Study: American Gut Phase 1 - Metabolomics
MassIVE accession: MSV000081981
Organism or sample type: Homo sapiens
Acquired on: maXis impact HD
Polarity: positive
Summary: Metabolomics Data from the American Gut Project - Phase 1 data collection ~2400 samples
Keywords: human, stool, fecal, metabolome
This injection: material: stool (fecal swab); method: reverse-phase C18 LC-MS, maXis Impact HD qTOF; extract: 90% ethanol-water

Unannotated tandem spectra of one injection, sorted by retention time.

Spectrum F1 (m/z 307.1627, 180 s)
[89.0581,0.08]
[126.0956,0.07]
[136.0754,0.37]
[138.0896,0.24]
[139.0946,0.13]
[152.0689,0.22]
[153.0759,0.07]
[164.0686,1.00]
[165.0742,0.21]
[170.0812,0.12]
[182.0810,0.25]
[289.1618,0.09]
[290.1621,0.08]
[307.1610,0.20]

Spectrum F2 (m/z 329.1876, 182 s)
[89.0591,1.00]
[90.0628,0.08]
[111.0752,0.05]
[133.0855,0.84]
[144.0764,0.55]
[166.0908,0.31]
[167.0989,0.06]
[177.1130,0.24]
[188.1032,0.12]
[210.1180,0.19]
[221.1373,0.19]
[222.1427,0.06]
[232.1290,0.07]
[309.1913,0.09]

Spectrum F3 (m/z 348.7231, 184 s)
[80.0553,0.07]
[89.0596,1.00]
[102.0672,0.20]
[124.0814,0.18]
[133.0854,0.81]
[144.0754,0.10]
[155.0988,0.21]
[166.0891,0.14]
[177.1116,0.53]
[188.1035,0.10]
[199.1252,0.19]
[221.1406,0.28]
[340.2107,0.11]
[347.1675,0.13]

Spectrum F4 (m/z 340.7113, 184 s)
[80.0546,0.21]
[87.0427,0.07]
[89.0594,0.90]
[90.0629,0.05]
[102.0672,0.19]
[124.0808,0.22]
[131.0701,0.04]
[133.0855,1.00]
[134.0898,0.04]
[146.0935,0.17]
[155.0986,0.27]
[177.1124,0.47]
[199.1252,0.06]
[221.1364,0.11]

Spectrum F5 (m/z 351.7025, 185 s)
[89.0594,1.00]
[133.0855,0.69]
[134.0900,0.04]
[144.0765,0.66]
[166.0896,0.58]
[175.0925,0.05]
[177.1105,0.29]
[188.1029,0.29]
[189.1059,0.04]
[210.1172,0.16]
[221.1386,0.19]
[232.1326,0.06]
[254.1435,0.08]
[283.1665,0.05]

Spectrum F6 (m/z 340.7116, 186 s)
[80.0540,0.11]
[87.0449,0.06]
[89.0589,1.00]
[102.0680,0.22]
[107.0712,0.07]
[124.0811,0.27]
[133.0850,0.81]
[134.0891,0.12]
[146.0932,0.10]
[155.0982,0.28]
[177.1112,0.53]
[199.1265,0.08]
[221.1368,0.14]
[309.1958,0.06]

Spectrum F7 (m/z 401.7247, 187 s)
[89.0597,1.00]
[111.0422,0.29]
[133.0848,0.19]
[133.9696,0.19]
[217.1066,0.29]
[230.1213,0.37]
[251.0781,0.29]
[252.1238,0.22]
[274.1401,0.23]
[305.1522,0.20]
[382.2239,0.36]
[393.2116,0.87]
[393.7133,0.42]
[394.2149,0.25]

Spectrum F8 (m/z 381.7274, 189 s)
[89.0605,1.00]
[133.0852,0.76]
[144.0773,0.29]
[166.0907,0.33]
[177.1131,0.23]
[188.1026,0.25]
[207.0505,0.14]
[210.1180,0.23]
[233.0686,0.15]
[254.1438,0.13]
[359.1789,0.18]
[373.2122,0.58]
[373.7197,0.21]
[374.2212,0.16]

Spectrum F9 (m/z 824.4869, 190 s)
[86.0385,0.09]
[87.0440,0.24]
[89.0578,0.09]
[110.0814,0.11]
[133.0858,0.29]
[155.0671,0.17]
[177.1134,0.35]
[312.9066,0.08]
[329.1802,0.09]
[541.5659,0.09]
[542.7988,0.10]
[593.0740,0.09]
[807.4914,0.09]
[824.4876,1.00]

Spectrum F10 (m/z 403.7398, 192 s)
[89.0599,1.00]
[90.0611,0.15]
[133.0851,0.80]
[144.0768,0.40]
[166.0909,0.51]
[177.1112,0.50]
[188.1021,0.46]
[199.1267,0.18]
[210.1157,0.26]
[221.1396,0.16]
[232.1297,0.30]
[254.1441,0.20]
[384.2354,0.10]
[395.2259,0.49]

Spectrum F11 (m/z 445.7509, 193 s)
[89.0609,0.40]
[133.0843,0.77]
[177.1129,0.42]
[208.1052,0.18]
[252.1250,0.17]
[274.1483,0.17]
[287.1371,0.15]
[296.1575,0.33]
[349.1815,0.15]
[393.2113,0.24]
[426.2449,0.48]
[435.2262,0.16]
[437.2375,1.00]
[437.7397,0.14]

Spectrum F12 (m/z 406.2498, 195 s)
[80.0545,0.13]
[87.0433,0.05]
[89.0590,1.00]
[102.0667,0.22]
[124.0798,0.19]
[133.0856,0.95]
[146.0943,0.06]
[155.0986,0.36]
[168.1069,0.05]
[175.0992,0.06]
[177.1119,0.53]
[199.1257,0.16]
[221.1400,0.16]
[283.1711,0.05]

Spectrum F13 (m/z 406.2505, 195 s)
[80.0550,0.08]
[87.0427,0.08]
[89.0594,0.82]
[102.0681,0.20]
[111.0734,0.09]
[117.0890,0.06]
[120.0797,0.04]
[124.0801,0.16]
[133.0856,1.00]
[155.0986,0.30]
[177.1127,0.49]
[195.1175,0.08]
[199.1251,0.10]
[221.1403,0.08]

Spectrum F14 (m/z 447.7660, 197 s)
[89.0597,1.00]
[133.0854,0.84]
[144.0767,0.25]
[166.0904,0.19]
[177.1115,0.23]
[188.1040,0.40]
[199.1267,0.19]
[210.1171,0.23]
[221.1392,0.21]
[254.1425,0.24]
[428.2618,0.21]
[439.2566,0.61]
[439.7512,0.28]
[440.2515,0.15]

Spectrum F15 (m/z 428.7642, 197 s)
[80.0552,0.08]
[87.0428,0.07]
[89.0593,1.00]
[102.0682,0.15]
[117.0914,0.05]
[124.0804,0.09]
[133.0856,0.92]
[146.0934,0.13]
[155.0974,0.29]
[177.1124,0.56]
[199.1252,0.10]
[221.1357,0.12]
[243.1493,0.06]
[265.1623,0.07]

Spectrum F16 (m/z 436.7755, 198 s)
[89.0598,0.92]
[133.0853,1.00]
[144.0769,0.11]
[155.0984,0.21]
[166.0900,0.15]
[177.1124,0.60]
[188.1027,0.09]
[199.1257,0.33]
[210.1151,0.15]
[221.1372,0.23]
[243.1488,0.13]
[265.1649,0.12]
[428.2605,0.13]
[435.2238,0.12]

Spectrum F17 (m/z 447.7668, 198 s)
[89.0596,1.00]
[133.0855,0.87]
[144.0774,0.14]
[166.0908,0.19]
[177.1124,0.37]
[188.1021,0.32]
[210.1151,0.40]
[221.1369,0.26]
[232.1308,0.23]
[254.1402,0.13]
[425.2223,0.12]
[428.2672,0.15]
[439.2556,0.33]
[439.7560,0.13]

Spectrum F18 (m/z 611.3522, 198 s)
[89.0593,0.35]
[133.0871,0.43]
[177.1101,0.21]
[243.1216,0.08]
[393.2133,0.13]
[437.2346,0.11]
[481.2585,0.13]
[578.3185,0.12]
[600.3323,0.29]
[600.8367,0.36]
[601.3356,0.14]
[608.3177,1.00]
[608.8210,0.79]
[609.3180,0.24]

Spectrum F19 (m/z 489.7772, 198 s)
[87.0463,0.32]
[89.0606,0.53]
[133.0858,1.00]
[177.1118,0.39]
[221.1405,0.32]
[241.1449,0.28]
[274.1412,0.89]
[296.1501,0.42]
[470.2781,0.89]
[478.7924,0.32]
[481.2679,0.83]
[481.7712,0.69]
[482.2642,0.34]
[489.7816,0.39]

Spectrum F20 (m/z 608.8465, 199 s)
[87.0449,0.12]
[89.0608,0.28]
[133.0861,0.50]
[177.1093,0.15]
[243.1197,0.10]
[393.2079,0.14]
[437.2322,0.13]
[589.3501,0.16]
[589.8459,0.18]
[597.8600,0.20]
[598.3622,0.14]
[600.3374,1.00]
[600.8374,0.67]
[601.3391,0.25]

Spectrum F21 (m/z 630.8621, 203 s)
[89.0597,0.71]
[113.0589,0.12]
[131.0691,0.12]
[133.0855,1.00]
[177.1117,0.23]
[195.1246,0.12]
[221.1369,0.14]
[283.1741,0.14]
[287.1471,0.13]
[393.2097,0.20]
[619.8828,0.19]
[622.3518,0.62]
[622.8530,0.19]
[623.3548,0.17]

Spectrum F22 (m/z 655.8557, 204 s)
[89.0597,0.33]
[133.0844,0.31]
[177.1109,0.10]
[349.1778,0.08]
[437.2385,0.16]
[481.2643,0.09]
[644.3616,0.43]
[644.8637,0.39]
[645.3660,0.12]
[652.3428,0.35]
[652.8484,0.34]
[653.3542,0.17]
[653.8719,0.11]
[655.8536,1.00]

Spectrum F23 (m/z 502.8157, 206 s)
[87.0452,0.16]
[89.0594,0.76]
[133.0852,1.00]
[144.0792,0.11]
[166.0941,0.13]
[177.1115,0.73]
[188.1041,0.17]
[199.1284,0.21]
[221.1395,0.22]
[232.1284,0.15]
[243.1563,0.13]
[265.1636,0.10]
[494.2993,0.11]
[501.2639,0.24]

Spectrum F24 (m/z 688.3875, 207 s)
[89.0599,0.56]
[133.0853,1.00]
[177.1123,0.48]
[327.1991,0.14]
[393.2071,0.14]
[437.2359,0.12]
[479.2447,0.12]
[481.2625,0.16]
[525.2893,0.15]
[677.3975,0.35]
[677.8951,0.15]
[685.9055,0.27]
[686.4249,0.21]
[688.3896,0.43]

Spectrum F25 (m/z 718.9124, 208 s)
[89.0599,0.60]
[133.0856,0.74]
[177.1115,0.37]
[393.2057,0.14]
[481.2565,0.17]
[699.4075,0.15]
[707.9199,0.43]
[708.4273,0.39]
[708.9287,0.19]
[710.4041,0.88]
[710.9073,0.48]
[711.4009,0.30]
[716.9418,0.23]
[718.9114,1.00]

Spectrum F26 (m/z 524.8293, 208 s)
[87.0456,0.12]
[89.0595,1.00]
[131.0650,0.10]
[133.0853,0.89]
[166.0881,0.11]
[177.1108,0.71]
[188.1016,0.18]
[199.1270,0.12]
[210.1166,0.08]
[221.1380,0.30]
[232.1317,0.08]
[243.1514,0.16]
[327.1988,0.09]
[516.3206,0.10]

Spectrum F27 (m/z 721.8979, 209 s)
[89.0594,0.24]
[133.0850,0.25]
[177.1133,0.09]
[349.1819,0.11]
[481.2632,0.12]
[525.2928,0.09]
[710.4029,0.31]
[710.9035,0.29]
[711.4018,0.18]
[718.3833,0.38]
[718.9025,0.43]
[719.4090,0.39]
[719.9190,0.23]
[721.8962,1.00]

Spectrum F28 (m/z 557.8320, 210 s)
[89.0592,0.70]
[133.0853,1.00]
[177.1120,0.59]
[221.1362,0.21]
[232.1280,0.16]
[320.6780,0.13]
[538.3290,0.15]
[546.8408,0.33]
[547.3491,0.28]
[549.3170,0.44]
[549.8152,0.43]
[555.3594,0.24]
[555.8568,0.13]
[557.8334,0.68]

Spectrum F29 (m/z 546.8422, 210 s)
[89.0596,1.00]
[133.0846,0.91]
[166.0895,0.19]
[177.1124,0.61]
[188.1044,0.31]
[199.1263,0.17]
[210.1195,0.13]
[221.1351,0.41]
[232.1268,0.17]
[243.1532,0.18]
[254.1423,0.10]
[538.3219,0.10]
[545.2899,0.14]
[546.8370,0.11]

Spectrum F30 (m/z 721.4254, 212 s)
[87.0435,0.41]
[89.0583,0.74]
[133.0871,1.00]
[177.1104,0.62]
[239.1488,0.16]
[287.1497,0.15]
[327.1963,0.19]
[371.2268,0.14]
[415.2532,0.36]
[710.4168,0.24]
[710.8936,0.15]
[718.3888,0.29]
[718.9174,0.46]
[719.3855,0.30]

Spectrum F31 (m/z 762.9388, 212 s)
[89.0592,0.37]
[133.0858,0.45]
[177.1119,0.22]
[393.2066,0.09]
[481.2567,0.09]
[751.9562,0.38]
[752.4528,0.26]
[752.9580,0.18]
[754.4253,0.48]
[754.9359,0.45]
[755.4305,0.27]
[760.4629,0.30]
[760.9693,0.28]
[762.9381,1.00]

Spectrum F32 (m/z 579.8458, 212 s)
[89.0596,0.86]
[124.0794,0.21]
[133.0854,0.96]
[177.1118,0.62]
[199.1285,0.21]
[221.1403,0.14]
[243.1523,0.19]
[276.1560,0.39]
[568.8485,0.22]
[569.3618,0.19]
[571.3339,0.40]
[571.8399,0.46]
[577.8712,0.15]
[579.8455,1.00]

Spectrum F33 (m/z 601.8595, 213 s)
[89.0595,0.48]
[133.0851,0.56]
[144.0755,0.09]
[166.0906,0.10]
[177.1119,0.33]
[590.8699,0.28]
[591.3725,0.17]
[591.8746,0.10]
[593.3488,0.38]
[593.8474,0.33]
[594.3458,0.11]
[599.3813,0.32]
[599.8875,0.18]
[601.8573,1.00]

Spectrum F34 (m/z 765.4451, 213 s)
[87.0421,0.12]
[89.0602,0.46]
[133.0854,0.73]
[177.1126,0.26]
[437.2346,0.17]
[481.2610,0.11]
[569.3131,0.15]
[754.4305,0.33]
[754.9247,0.28]
[755.4251,0.18]
[762.4086,0.43]
[762.9328,1.00]
[763.4340,0.52]
[763.9377,0.25]

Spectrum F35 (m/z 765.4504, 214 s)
[89.0598,0.68]
[133.0867,0.93]
[177.1104,0.66]
[239.1441,0.17]
[287.1499,0.18]
[375.2056,0.18]
[525.2869,0.21]
[569.3091,0.22]
[754.4323,0.50]
[754.9304,0.26]
[762.4188,0.37]
[762.9393,1.00]
[763.4459,0.64]
[763.9393,0.31]

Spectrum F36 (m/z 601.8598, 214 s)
[89.0582,0.46]
[133.0859,0.59]
[144.0770,0.20]
[166.0899,0.12]
[177.1126,0.60]
[199.1234,0.12]
[221.1360,0.20]
[582.8630,0.14]
[590.8671,0.21]
[591.3697,0.25]
[593.3488,1.00]
[593.8456,0.41]
[599.8852,0.26]
[601.8608,0.75]

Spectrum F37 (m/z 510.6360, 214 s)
[87.0418,0.12]
[89.0595,1.00]
[99.0457,0.07]
[124.0794,0.08]
[133.0845,0.67]
[134.0874,0.12]
[137.0570,0.11]
[157.0840,0.07]
[175.0922,0.07]
[177.1115,0.34]
[221.1395,0.13]
[239.1494,0.07]
[283.1733,0.08]
[287.1417,0.07]

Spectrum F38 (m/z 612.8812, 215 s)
[89.0582,0.51]
[131.0722,0.11]
[133.0858,1.00]
[166.0906,0.16]
[175.0992,0.12]
[177.1107,0.54]
[199.1252,0.14]
[221.1389,0.44]
[243.1535,0.20]
[254.1416,0.13]
[276.1492,0.13]
[295.6882,0.17]
[611.3310,0.34]
[612.8809,0.25]

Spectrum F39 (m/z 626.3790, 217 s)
[89.0595,0.17]
[133.0855,0.19]
[177.1119,0.22]
[221.1378,0.08]
[243.1513,0.04]
[245.9360,0.05]
[478.9799,0.04]
[541.0106,0.09]
[615.8657,0.05]
[622.0305,0.07]
[623.0327,1.00]
[623.8732,0.08]
[624.0347,0.26]
[624.3725,0.08]

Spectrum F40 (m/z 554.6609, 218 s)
[87.0428,0.15]
[89.0593,1.00]
[107.0682,0.09]
[113.0590,0.10]
[117.0883,0.10]
[131.0680,0.15]
[133.0853,0.77]
[137.0599,0.10]
[155.0688,0.08]
[175.0962,0.14]
[177.1131,0.39]
[221.1348,0.09]
[283.1774,0.14]
[327.2046,0.09]

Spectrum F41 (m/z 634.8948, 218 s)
[87.0437,0.49]
[89.0610,0.74]
[124.0652,0.16]
[133.0847,1.00]
[155.1039,0.20]
[166.0895,0.21]
[177.1127,0.40]
[210.1154,0.27]
[221.1473,0.19]
[232.1406,0.28]
[265.1632,0.23]
[274.1749,0.19]
[298.1657,0.16]
[634.8919,0.21]

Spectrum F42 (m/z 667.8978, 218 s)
[89.0594,0.17]
[133.0857,0.26]
[144.0782,0.11]
[177.1133,0.16]
[188.1036,0.07]
[656.9078,0.19]
[657.4048,0.14]
[657.9078,0.07]
[659.3853,0.24]
[659.8907,0.16]
[660.3930,0.09]
[665.4178,0.39]
[665.9220,0.17]
[667.8981,1.00]

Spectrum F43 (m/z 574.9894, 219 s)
[87.0427,0.21]
[89.0584,1.00]
[133.0862,0.85]
[177.1120,0.60]
[221.1373,0.19]
[239.1485,0.22]
[251.0813,0.23]
[349.1839,0.23]
[393.2106,0.19]
[437.2356,0.36]
[481.2558,0.25]
[525.2789,0.20]
[569.3160,0.54]
[570.3223,0.25]

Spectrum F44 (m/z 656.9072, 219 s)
[87.0421,0.12]
[89.0595,1.00]
[102.0688,0.13]
[133.0857,0.98]
[177.1160,0.49]
[178.1148,0.23]
[210.1106,0.15]
[221.1359,0.14]
[232.1307,0.26]
[276.1538,0.17]
[648.3958,0.13]
[653.3759,0.11]
[655.3583,0.29]
[656.9092,0.16]

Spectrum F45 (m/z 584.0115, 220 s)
[87.0455,0.21]
[89.0595,0.82]
[133.0854,1.00]
[134.0866,0.07]
[177.1122,0.33]
[221.1342,0.07]
[265.1625,0.08]
[283.1757,0.15]
[291.1455,0.08]
[415.2505,0.12]
[459.2765,0.10]
[481.2668,0.13]
[503.3030,0.07]
[525.2875,0.11]

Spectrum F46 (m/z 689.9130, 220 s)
[87.0453,0.13]
[89.0593,0.55]
[133.0854,0.63]
[144.0754,0.20]
[175.0959,0.17]
[177.1127,0.12]
[199.1382,0.18]
[678.9209,0.16]
[679.4327,0.28]
[681.3982,0.42]
[681.9001,0.13]
[687.4475,0.39]
[687.9378,0.48]
[689.9106,1.00]

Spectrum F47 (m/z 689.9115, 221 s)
[87.0446,0.20]
[89.0584,0.89]
[133.0847,0.97]
[134.0880,0.18]
[155.0965,0.20]
[177.1124,0.34]
[221.1352,0.20]
[243.1471,0.32]
[679.4028,0.19]
[679.9285,0.19]
[682.3947,0.19]
[687.4319,0.46]
[687.9435,0.41]
[689.9124,1.00]

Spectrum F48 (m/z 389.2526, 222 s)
[95.0906,0.02]
[119.0873,0.03]
[149.0262,0.02]
[160.0842,0.02]
[173.1366,0.03]
[181.1237,0.02]
[252.9448,0.02]
[306.1789,0.02]
[316.1541,0.02]
[327.1499,0.03]
[355.2212,0.02]
[371.2661,0.02]
[373.9595,0.02]
[389.2507,1.00]

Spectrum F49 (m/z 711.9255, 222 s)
[89.0592,0.53]
[133.0848,0.54]
[155.0973,0.11]
[177.1110,0.18]
[221.1413,0.15]
[239.1494,0.14]
[414.1732,0.11]
[700.9303,0.26]
[701.3944,0.11]
[703.9211,0.11]
[704.9133,0.11]
[709.4463,0.44]
[709.9548,0.31]
[711.9270,1.00]

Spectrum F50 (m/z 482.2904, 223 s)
[89.0591,1.00]
[102.0672,0.20]
[133.0856,0.94]
[144.0777,0.22]
[146.0906,0.16]
[168.1051,0.15]
[175.0990,0.13]
[177.1107,0.47]
[188.1039,0.41]
[210.1157,0.19]
[221.1390,0.27]
[243.1530,0.18]
[265.1688,0.12]
[474.9430,0.12]

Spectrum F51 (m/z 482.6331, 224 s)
[80.0548,0.14]
[89.0591,1.00]
[102.0679,0.18]
[133.0849,0.75]
[144.0744,0.09]
[146.0946,0.15]
[155.0974,0.40]
[166.0872,0.18]
[177.1126,0.33]
[188.1034,0.14]
[199.1254,0.26]
[221.1387,0.18]
[232.1259,0.11]
[276.1546,0.09]

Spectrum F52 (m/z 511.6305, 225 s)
[89.0605,0.83]
[133.0874,0.59]
[144.0748,0.25]
[166.0909,0.58]
[174.0706,0.22]
[177.1124,0.49]
[188.1065,0.46]
[210.1134,0.23]
[215.1285,1.00]
[232.1285,0.27]
[235.7918,0.21]
[254.1471,0.25]
[497.2903,0.25]
[505.9462,0.27]

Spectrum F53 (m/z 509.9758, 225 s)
[89.0585,0.69]
[90.0640,0.19]
[124.0824,0.18]
[133.0844,0.83]
[166.0897,0.67]
[177.1105,1.00]
[188.0991,0.58]
[189.0480,0.18]
[199.1243,0.25]
[215.1253,0.18]
[232.1286,0.26]
[254.1349,0.31]
[323.8503,0.43]
[504.2919,0.29]

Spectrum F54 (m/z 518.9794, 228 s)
[80.0540,0.28]
[87.0451,0.22]
[89.0599,1.00]
[102.0679,0.15]
[133.0851,0.86]
[144.0766,0.23]
[146.0936,0.19]
[155.0979,0.40]
[166.0858,0.20]
[177.1119,0.68]
[188.1004,0.13]
[221.1385,0.16]
[239.1494,0.16]
[265.1450,0.11]

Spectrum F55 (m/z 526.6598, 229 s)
[89.0606,0.80]
[124.0787,0.18]
[133.0841,1.00]
[140.0718,0.14]
[144.0762,0.32]
[155.1012,0.50]
[177.1131,0.40]
[184.7766,0.16]
[199.1296,0.30]
[210.1190,0.16]
[215.1358,0.19]
[221.1325,0.31]
[279.8218,0.20]
[283.1815,0.15]

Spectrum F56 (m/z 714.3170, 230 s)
[242.9840,0.10]
[273.1527,0.10]
[315.1608,0.11]
[338.9716,0.14]
[424.1572,0.11]
[466.1632,0.13]
[482.2592,0.14]
[510.2822,0.14]
[590.2400,0.14]
[633.6635,0.13]
[674.0399,0.11]
[697.3210,0.10]
[699.8735,0.10]
[714.3196,1.00]

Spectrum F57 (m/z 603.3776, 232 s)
[89.0605,0.11]
[115.0748,0.06]
[215.1277,1.00]
[259.1537,0.08]
[303.1774,0.12]
[347.2088,0.11]
[358.1779,0.20]
[436.2829,0.07]
[567.3379,0.10]
[568.3505,0.08]
[569.9783,0.06]
[585.3422,0.09]
[601.3362,0.07]
[603.3773,0.24]

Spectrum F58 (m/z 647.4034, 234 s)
[133.0898,0.12]
[177.1118,0.18]
[199.1323,0.10]
[215.1271,1.00]
[216.1320,0.19]
[259.1526,0.26]
[303.1832,0.22]
[347.1950,0.12]
[409.2105,0.09]
[611.3632,0.22]
[612.3748,0.08]
[629.3694,0.20]
[644.0090,0.17]
[647.3972,0.25]

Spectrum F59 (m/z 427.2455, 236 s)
[177.1127,0.09]
[198.0823,0.08]
[207.0490,0.10]
[228.1299,0.09]
[242.9890,0.08]
[296.1927,0.09]
[316.0040,0.11]
[326.0130,0.08]
[335.0847,0.08]
[337.0246,0.08]
[372.2662,0.10]
[425.1991,0.12]
[425.2390,0.15]
[427.2485,1.00]

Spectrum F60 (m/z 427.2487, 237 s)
[171.0927,0.08]
[174.1016,0.07]
[195.0803,0.06]
[213.1421,0.07]
[226.1521,0.06]
[241.1947,0.07]
[302.1581,0.07]
[307.1569,0.06]
[308.9674,0.06]
[347.2122,0.06]
[410.1301,0.08]
[424.3017,0.07]
[425.2759,0.12]
[427.2430,1.00]

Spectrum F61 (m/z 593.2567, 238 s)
[154.9338,0.18]
[251.0981,0.20]
[395.2226,0.32]
[413.2377,0.59]
[414.2372,0.45]
[431.2455,0.34]
[493.1974,0.49]
[511.2013,0.84]
[512.2025,0.24]
[513.1973,0.24]
[529.2147,1.00]
[530.2173,0.25]
[547.2301,0.33]
[591.3027,0.20]

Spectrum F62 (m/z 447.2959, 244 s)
[133.0883,0.04]
[147.0813,0.05]
[155.0827,0.03]
[173.0920,0.04]
[173.1199,0.03]
[175.1142,0.03]
[215.1328,0.07]
[285.1534,0.03]
[380.1679,0.03]
[400.1274,0.03]
[428.3186,0.06]
[429.2982,0.04]
[445.2597,0.04]
[447.2943,1.00]

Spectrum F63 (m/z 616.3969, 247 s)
[133.0869,0.59]
[208.9645,0.60]
[212.9115,0.59]
[229.1438,0.75]
[243.9388,1.00]
[245.9374,0.69]
[267.9392,0.67]
[269.9331,0.64]
[287.9465,0.62]
[289.9393,0.95]
[331.9529,0.66]
[455.9792,0.66]
[540.0043,0.93]
[616.4000,0.60]

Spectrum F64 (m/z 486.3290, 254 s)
[134.9213,0.09]
[143.1059,1.00]
[185.1297,0.07]
[209.1369,0.08]
[235.1324,0.08]
[249.0064,0.08]
[271.1395,0.08]
[280.2331,0.09]
[341.0760,0.08]
[355.2653,0.13]
[373.3137,0.08]
[469.3028,0.33]
[484.7533,0.08]
[486.3299,0.22]

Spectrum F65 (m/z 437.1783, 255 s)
[114.8918,0.10]
[133.0994,0.14]
[157.0985,0.10]
[163.0773,0.10]
[175.1110,0.10]
[183.1255,0.15]
[193.1301,0.12]
[235.1326,0.17]
[317.0832,0.09]
[317.1355,0.15]
[320.2756,0.09]
[377.1554,0.41]
[393.9932,0.10]
[437.1813,1.00]

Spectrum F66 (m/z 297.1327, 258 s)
[105.0731,0.11]
[147.0807,0.12]
[155.1093,0.10]
[156.1092,0.10]
[169.0194,0.10]
[215.1261,0.12]
[227.0744,0.09]
[232.9261,0.10]
[235.1243,0.14]
[237.1087,0.13]
[240.0426,0.09]
[265.1438,0.09]
[295.1500,0.55]
[297.1351,1.00]

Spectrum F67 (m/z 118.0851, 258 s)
[76.9268,0.05]
[115.0565,0.05]
[118.0858,1.00]

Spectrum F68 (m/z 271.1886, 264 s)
[75.9178,0.11]
[91.0773,0.09]
[93.0706,0.10]
[135.1167,0.06]
[147.1141,0.07]
[201.0840,0.07]
[206.1470,0.12]
[210.0701,0.09]
[222.9463,0.07]
[240.0862,0.08]
[252.1310,0.06]
[259.1200,0.09]
[266.9415,0.09]
[271.1878,1.00]

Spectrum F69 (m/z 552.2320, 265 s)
[395.2292,0.21]
[396.2403,0.15]
[397.2362,0.11]
[413.2355,0.69]
[414.2454,0.21]
[431.2414,0.30]
[433.2552,0.12]
[493.2032,0.26]
[511.2050,0.45]
[512.2084,0.14]
[513.2087,0.15]
[529.2141,1.00]
[530.2288,0.36]
[532.2203,0.12]

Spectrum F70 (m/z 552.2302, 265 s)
[233.0815,0.09]
[302.1814,0.08]
[395.2296,0.30]
[396.2347,0.16]
[413.2354,0.30]
[414.2432,0.12]
[431.2503,0.22]
[493.1960,0.12]
[511.2029,0.33]
[512.2087,0.08]
[513.2103,0.11]
[529.2156,1.00]
[530.2170,0.41]
[531.2167,0.22]

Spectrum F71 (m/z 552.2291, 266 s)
[161.1315,0.03]
[395.2255,0.11]
[413.2380,0.22]
[414.2363,0.04]
[431.2517,0.12]
[432.2465,0.05]
[493.1965,0.13]
[494.1911,0.08]
[511.2027,0.22]
[512.2043,0.11]
[529.2148,1.00]
[530.2222,0.16]
[531.2162,0.06]
[549.3486,0.03]

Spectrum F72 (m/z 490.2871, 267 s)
[133.0841,0.08]
[181.1212,0.08]
[215.0994,0.07]
[234.2408,0.08]
[263.2141,0.09]
[357.2782,1.00]
[358.2835,0.28]
[359.3116,0.11]
[367.2532,0.11]
[392.3200,0.34]
[397.2622,0.09]
[431.2748,0.08]
[456.0497,0.07]
[487.1933,0.07]

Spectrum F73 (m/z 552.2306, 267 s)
[89.0577,0.05]
[395.2231,0.21]
[396.2328,0.08]
[413.2404,0.32]
[414.2396,0.06]
[431.2505,0.08]
[432.2479,0.05]
[493.1951,0.24]
[494.1961,0.06]
[511.2053,0.22]
[512.2051,0.09]
[529.2168,1.00]
[530.2167,0.30]
[531.2032,0.05]

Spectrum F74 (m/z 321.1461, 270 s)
[83.0838,0.07]
[123.1156,0.06]
[152.9869,0.06]
[155.0919,0.06]
[171.1367,0.06]
[207.0907,0.07]
[227.1633,0.06]
[251.0768,0.06]
[272.9167,0.08]
[292.1352,0.06]
[303.1562,0.14]
[303.2320,0.07]
[319.1527,0.12]
[321.1455,1.00]

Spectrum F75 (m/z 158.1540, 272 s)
[81.0715,0.07]
[86.0958,0.09]
[98.9629,0.05]
[115.9589,0.06]
[125.0015,0.06]
[131.0882,0.07]
[133.9689,0.05]
[135.9451,0.07]
[153.9563,0.06]
[158.1520,1.00]

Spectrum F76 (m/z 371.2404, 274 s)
[135.1203,0.10]
[153.0700,0.10]
[159.1108,0.11]
[204.9749,0.12]
[237.1465,0.30]
[247.9346,0.11]
[284.1073,0.09]
[297.1703,0.09]
[313.0002,0.12]
[317.2115,0.10]
[339.3740,0.11]
[349.0584,0.09]
[369.1631,0.10]
[371.2387,1.00]

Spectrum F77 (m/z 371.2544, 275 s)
[133.0611,0.10]
[227.1962,0.11]
[237.1456,0.19]
[241.1275,0.12]
[254.9269,0.10]
[270.2007,0.12]
[296.1392,0.12]
[301.2194,0.13]
[340.2755,0.11]
[353.2465,0.18]
[355.2644,0.13]
[355.9457,0.12]
[369.2268,0.21]
[371.2490,1.00]

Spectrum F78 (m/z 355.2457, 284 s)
[83.0840,0.04]
[101.0011,0.05]
[121.0662,0.07]
[129.0696,0.04]
[133.1024,0.05]
[146.0843,0.08]
[183.0025,0.04]
[189.0416,0.04]
[249.0530,0.06]
[277.2151,0.05]
[338.2802,0.04]
[353.1807,0.07]
[353.2594,0.04]
[355.2494,1.00]

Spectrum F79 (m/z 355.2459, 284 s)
[86.0961,0.03]
[109.1033,0.05]
[119.0873,0.03]
[147.1194,0.03]
[159.1134,0.06]
[161.0947,0.05]
[182.1181,0.03]
[187.1402,0.03]
[237.1233,0.03]
[301.2200,0.03]
[325.0919,0.05]
[337.8139,0.03]
[350.9759,0.04]
[355.2446,1.00]

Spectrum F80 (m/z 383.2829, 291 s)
[171.1376,1.00]
[172.1405,0.11]
[365.2515,0.11]
[366.2577,0.03]
[381.1838,0.02]

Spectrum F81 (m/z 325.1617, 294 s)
[83.0096,0.05]
[93.0674,0.04]
[95.0105,0.04]
[98.9837,0.08]
[173.1292,0.05]
[187.1485,0.07]
[219.0729,0.04]
[263.1709,0.05]
[265.1374,0.08]
[307.2458,0.05]
[322.2689,0.04]
[323.1499,0.15]
[323.1819,0.18]
[325.1586,1.00]

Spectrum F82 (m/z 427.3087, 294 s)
[89.0596,0.03]
[133.0857,0.03]
[171.1376,1.00]
[172.1423,0.14]
[177.1106,0.02]
[409.2192,0.02]
[409.2782,0.22]
[410.2852,0.02]

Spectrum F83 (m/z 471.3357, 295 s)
[89.0588,0.03]
[133.0856,0.04]
[171.1375,1.00]
[172.1408,0.11]
[177.1123,0.02]
[453.3062,0.19]
[454.3089,0.06]
[471.3356,0.04]

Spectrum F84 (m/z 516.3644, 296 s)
[89.0593,0.05]
[133.0856,0.04]
[171.1378,1.00]
[172.1407,0.11]
[177.1105,0.02]
[497.3326,0.25]
[498.3374,0.05]
[514.3580,0.27]

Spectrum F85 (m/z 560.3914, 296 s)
[89.0596,0.06]
[133.0857,0.04]
[171.1378,1.00]
[172.1407,0.11]
[177.1109,0.03]
[541.3575,0.18]
[542.3600,0.04]
[558.3861,0.38]
[560.3902,0.03]

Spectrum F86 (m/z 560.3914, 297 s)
[89.0594,0.05]
[133.0853,0.05]
[171.1376,1.00]
[172.1407,0.10]
[177.1120,0.03]
[303.2160,0.02]
[541.3583,0.27]
[542.3596,0.07]
[558.3842,0.56]
[560.3922,0.03]

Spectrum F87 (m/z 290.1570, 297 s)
[161.0651,0.14]
[171.1395,0.23]
[174.0723,0.12]
[189.0435,0.11]
[196.0884,0.10]
[197.1030,0.06]
[207.0537,0.19]
[218.1023,0.07]
[227.1115,0.08]
[242.2416,0.09]
[246.1299,0.07]
[277.0930,0.08]
[285.0221,0.11]
[290.1575,1.00]

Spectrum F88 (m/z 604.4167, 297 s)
[89.0600,0.04]
[133.0861,0.08]
[171.1378,1.00]
[172.1418,0.12]
[177.1120,0.03]
[585.3852,0.23]
[586.3857,0.08]
[602.4116,0.63]
[604.4182,0.05]

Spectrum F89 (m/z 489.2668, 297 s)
[86.0952,0.02]
[96.9459,0.02]
[105.0457,0.03]
[131.0847,0.04]
[149.0228,0.03]
[162.1083,0.04]
[191.0713,0.03]
[275.1110,0.02]
[363.1616,0.05]
[431.2650,0.07]
[451.1397,0.02]
[454.3222,0.02]
[487.2242,0.02]
[489.2670,1.00]

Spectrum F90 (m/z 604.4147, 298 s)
[89.0597,0.07]
[133.0854,0.06]
[171.1377,1.00]
[172.1416,0.10]
[177.1122,0.02]
[585.3845,0.16]
[586.3887,0.04]
[602.4119,0.47]
[604.4173,0.03]

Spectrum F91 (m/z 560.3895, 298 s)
[89.0590,0.03]
[133.0850,0.08]
[171.1376,1.00]
[172.1408,0.12]
[177.1105,0.04]
[541.3589,0.23]
[542.3609,0.03]
[558.3852,0.44]
[560.3911,0.03]
